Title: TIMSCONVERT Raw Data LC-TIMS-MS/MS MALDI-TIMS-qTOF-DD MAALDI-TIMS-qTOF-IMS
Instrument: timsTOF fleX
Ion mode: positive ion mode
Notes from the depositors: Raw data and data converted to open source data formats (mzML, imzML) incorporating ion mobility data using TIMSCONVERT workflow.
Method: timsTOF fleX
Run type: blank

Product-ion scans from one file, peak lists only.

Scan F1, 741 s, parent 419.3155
[121.029, 9] [127.148, 16] [149.022, 58] [149.026, 100] [149.030, 22] [150.029, 12]

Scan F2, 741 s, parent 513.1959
[105.072, 11] [117.093, 9] [126.975, 9] [130.163, 10] [136.040, 8] [139.111, 9] [142.938, 7] [142.940, 15] [142.942, 21] [164.987, 12] [215.197, 6] [248.168, 12] [327.208, 4] [328.206, 6] [365.185, 6] [368.198, 6] [392.233, 7] [427.043, 4] [427.186, 5] [429.266, 6] [455.238, 26] [455.241, 52] [455.244, 100] [455.248, 30] [455.251, 14] [456.243, 7] [456.246, 11] [456.253, 9] [456.257, 7] [457.226, 9] [457.246, 7] [473.183, 9] [473.194, 7] [497.372, 12] [513.200, 9] [513.204, 4]

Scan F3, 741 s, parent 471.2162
[107.087, 32] [355.135, 22] [359.203, 38] [390.358, 22] [399.262, 5] [412.224, 29] [429.296, 22] [453.355, 28] [469.396, 10] [471.216, 62] [471.219, 54] [471.223, 100]

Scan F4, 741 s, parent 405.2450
[103.055, 9] [108.079, 11] [119.088, 17] [120.091, 17] [124.075, 6] [134.101, 11] [179.087, 15] [196.112, 22] [272.146, 6] [390.223, 36] [390.230, 20] [391.223, 9] [391.245, 7] [405.249, 100]

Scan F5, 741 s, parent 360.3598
[268.307, 70] [360.363, 100]

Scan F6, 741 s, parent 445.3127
[98.103, 7] [273.125, 10] [359.212, 3] [445.312, 100] [445.316, 48] [445.319, 54]

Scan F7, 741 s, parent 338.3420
[95.085, 26] [100.087, 21] [111.121, 13] [121.104, 15] [155.141, 6] [156.143, 14] [200.236, 37] [238.249, 23] [240.234, 17] [267.190, 12] [281.265, 22] [294.322, 15] [296.334, 19] [303.309, 21] [303.312, 16] [304.312, 8] [322.321, 13] [338.337, 19] [338.340, 43] [338.343, 90] [338.346, 100]

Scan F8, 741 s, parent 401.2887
[98.986, 5] [102.101, 3] [125.100, 4] [146.099, 3] [299.168, 3] [300.169, 1] [301.172, 3] [341.096, 5] [401.286, 20] [401.289, 100] [401.292, 79]

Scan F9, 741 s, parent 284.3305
[114.094, 22] [284.331, 74] [284.334, 100]

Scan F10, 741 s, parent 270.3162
[186.219, 1] [186.224, 1] [186.226, 2] [270.317, 34] [270.319, 100]

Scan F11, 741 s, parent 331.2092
[96.090, 6] [96.922, 10] [96.923, 5] [104.993, 7] [111.021, 6] [125.098, 8] [186.079, 4] [234.101, 4] [298.045, 6] [299.181, 6] [314.048, 7] [327.208, 8] [329.197, 11] [329.232, 12] [329.234, 6] [329.237, 4] [331.210, 100] [331.213, 70]

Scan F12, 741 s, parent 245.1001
[229.089, 25] [245.100, 100] [245.103, 17]

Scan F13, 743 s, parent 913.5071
[101.063, 51] [139.115, 58] [199.142, 58] [215.093, 29] [223.137, 24] [496.301, 20] [654.332, 43] [753.490, 31] [876.269, 34] [881.366, 18] [911.604, 15] [911.647, 29] [913.499, 54] [913.504, 56] [913.509, 63] [913.514, 42] [913.518, 100]

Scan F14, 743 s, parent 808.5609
[100.114, 21] [111.046, 37] [113.062, 18] [151.113, 15] [171.103, 24] [199.131, 27] [309.283, 20] [339.038, 19] [390.301, 14] [455.244, 14] [455.322, 13] [456.243, 13] [540.217, 25] [546.416, 18] [692.486, 15] [766.393, 9] [771.524, 11] [772.495, 18] [805.908, 13] [806.541, 32] [806.576, 27] [806.590, 39] [806.608, 30] [806.626, 17] [808.557, 45] [808.570, 100]

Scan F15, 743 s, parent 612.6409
[296.334, 9] [484.480, 1] [566.583, 1] [612.647, 100]

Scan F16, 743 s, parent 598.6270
[254.287, 2] [268.302, 1] [598.628, 16] [598.631, 100] [598.635, 40]

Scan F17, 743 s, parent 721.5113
[102.127, 34] [103.039, 17] [211.100, 30] [454.102, 20] [457.118, 17] [504.101, 19] [579.353, 16] [592.496, 19] [603.012, 23] [621.428, 24] [647.446, 16] [702.595, 17] [703.554, 15] [711.532, 17] [712.511, 18] [712.582, 21] [716.553, 23] [717.366, 18] [717.510, 18] [717.514, 100] [717.527, 16] [717.535, 19] [717.539, 23] [717.552, 28] [717.560, 21] [718.509, 25] [718.517, 21] [719.394, 19] [719.484, 24] [719.496, 23] [719.505, 27] [719.517, 18] [721.507, 49] [721.511, 23] [721.515, 16] [721.520, 18]

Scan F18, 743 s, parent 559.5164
[95.025, 26] [100.076, 13] [102.130, 40] [105.074, 23] [130.163, 20] [453.365, 10] [559.522, 100]

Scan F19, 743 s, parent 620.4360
[99.046, 10] [121.066, 10] [121.068, 9] [121.069, 9] [133.085, 16] [133.087, 12] [148.088, 10] [165.092, 12] [165.094, 7] [173.100, 15] [177.117, 9] [191.033, 13] [217.126, 9] [292.241, 14] [365.272, 8] [371.240, 9] [386.135, 9] [445.312, 14] [455.241, 6] [485.110, 11] [491.290, 11] [497.347, 16] [505.092, 6] [506.353, 7] [520.421, 14] [559.111, 5] [585.405, 11] [603.408, 13] [603.412, 5] [603.420, 8] [618.418, 11] [618.473, 5] [620.432, 42] [620.436, 34] [620.440, 57] [620.444, 100]

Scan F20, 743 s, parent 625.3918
[105.075, 21] [127.037, 12] [142.062, 13] [147.082, 12] [317.178, 9] [367.344, 2] [455.238, 6] [523.312, 10] [545.415, 8] [561.250, 10] [580.761, 3] [588.356, 7] [611.365, 16] [623.316, 5] [623.423, 19] [625.385, 31] [625.389, 44] [625.393, 32] [625.397, 100]

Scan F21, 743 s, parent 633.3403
[98.039, 14] [111.048, 15] [112.051, 7] [125.057, 11] [137.098, 22] [156.074, 23] [158.965, 13] [172.070, 14] [173.934, 5] [186.088, 9] [350.271, 6] [372.252, 12] [411.223, 8] [455.231, 4] [455.241, 2] [456.250, 7] [457.239, 11] [464.349, 14] [482.326, 4] [513.196, 12] [514.196, 2] [514.203, 12] [515.207, 12] [515.332, 12] [516.086, 4] [550.205, 2] [579.216, 4] [617.334, 2] [619.342, 10] [631.407, 5] [633.334, 65] [633.338, 23] [633.342, 100] [633.346, 97]

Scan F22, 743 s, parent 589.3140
[111.046, 30] [142.062, 38] [171.066, 25] [455.248, 6] [469.184, 26] [586.640, 5] [589.315, 100] [589.323, 68]

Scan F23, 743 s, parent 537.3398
[186.088, 3] [315.183, 2] [388.948, 1] [452.165, 4] [491.297, 2] [535.321, 4] [535.328, 3] [535.354, 2] [537.341, 52] [537.345, 100]

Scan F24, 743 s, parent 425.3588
[118.968, 11] [120.094, 7] [324.332, 6] [357.151, 3] [362.207, 5] [367.198, 3] [384.228, 6] [385.176, 11] [385.183, 10] [385.186, 7] [386.182, 5] [425.359, 31] [425.362, 100]

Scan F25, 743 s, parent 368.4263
[256.271, 2] [368.426, 100]

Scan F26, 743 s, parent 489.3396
[143.062, 5] [430.190, 6] [489.341, 52] [489.345, 100]

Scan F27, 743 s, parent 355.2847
[96.090, 15] [239.201, 9] [249.257, 9] [320.273, 16] [355.281, 36] [355.284, 86] [355.287, 100]

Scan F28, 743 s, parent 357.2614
[107.080, 11] [107.126, 1] [119.076, 8] [120.075, 7] [169.104, 4] [199.077, 3] [342.214, 1] [342.255, 4] [357.259, 13] [357.262, 100] [357.265, 81]

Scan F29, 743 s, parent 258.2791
[102.085, 12] [255.258, 11] [258.279, 39] [258.281, 100]

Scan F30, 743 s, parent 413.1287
[98.964, 9] [112.895, 10] [127.112, 12] [129.020, 12] [131.006, 8] [135.012, 10] [174.053, 15] [191.910, 9] [198.861, 15] [198.863, 8] [200.861, 9] [263.073, 8] [413.126, 47] [413.129, 100] [413.132, 24]
